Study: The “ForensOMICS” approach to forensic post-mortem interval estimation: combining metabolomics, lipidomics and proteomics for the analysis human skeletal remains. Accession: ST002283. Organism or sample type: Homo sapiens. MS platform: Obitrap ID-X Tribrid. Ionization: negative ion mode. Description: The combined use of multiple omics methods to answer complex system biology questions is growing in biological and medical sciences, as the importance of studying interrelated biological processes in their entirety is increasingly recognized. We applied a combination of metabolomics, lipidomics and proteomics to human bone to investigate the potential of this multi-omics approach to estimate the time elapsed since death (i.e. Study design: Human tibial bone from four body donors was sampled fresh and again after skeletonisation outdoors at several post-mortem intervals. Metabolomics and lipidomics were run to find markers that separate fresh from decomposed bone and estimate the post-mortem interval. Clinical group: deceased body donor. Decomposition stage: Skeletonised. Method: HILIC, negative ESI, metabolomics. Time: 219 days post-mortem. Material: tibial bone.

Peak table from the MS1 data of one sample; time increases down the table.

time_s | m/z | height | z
118 | 507.029 | 6.1e4 | -
118 | 553.329 | 5.9e4 | -
118 | 768.521 | 5.8e4 | -
118 | 1160.699 | 5.2e4 | -
118 | 1108.705 | 4.9e4 | 1
118 | 408.189 | 4.8e4 | -
118 | 429.298 | 4.7e4 | -
118 | 750.509 | 4.2e4 | -
118 | 355.284 | 4.2e4 | -
118 | 435.080 | 3.1e4 | -
118 | 600.373 | 2.9e4 | -
119 | 827.522 | 7.5e4 | -
119 | 387.285 | 6.1e4 | -
119 | 832.471 | 5.0e4 | -
119 | 916.476 | 1.1e5 | 1
119 | 851.497 | 6.0e4 | -
119 | 620.404 | 4.9e4 | -
119 | 365.229 | 4.9e4 | -
119 | 611.147 | 4.6e4 | -
119 | 862.507 | 4.6e4 | -
119 | 813.507 | 4.0e4 | -
119 | 681.441 | 3.8e4 | -
119 | 861.463 | 3.0e4 | -
119 | 637.486 | 2.8e4 | -
120 | 964.470 | 1.3e5 | 1
120 | 926.557 | 1.3e5 | -
120 | 1142.689 | 1.1e5 | 1
120 | 822.435 | 8.5e4 | 1
120 | 764.525 | 8.3e4 | 1
120 | 671.472 | 7.8e4 | 1
120 | 792.463 | 7.8e4 | -
120 | 492.285 | 7.7e4 | -
120 | 1198.724 | 7.4e4 | 1
120 | 793.462 | 7.2e4 | -
120 | 439.352 | 6.9e4 | 1
120 | 925.510 | 5.7e4 | -
120 | 497.026 | 5.2e4 | 1
120 | 421.028 | 5.1e4 | -
120 | 1104.732 | 4.8e4 | -
120 | 618.369 | 4.5e4 | -
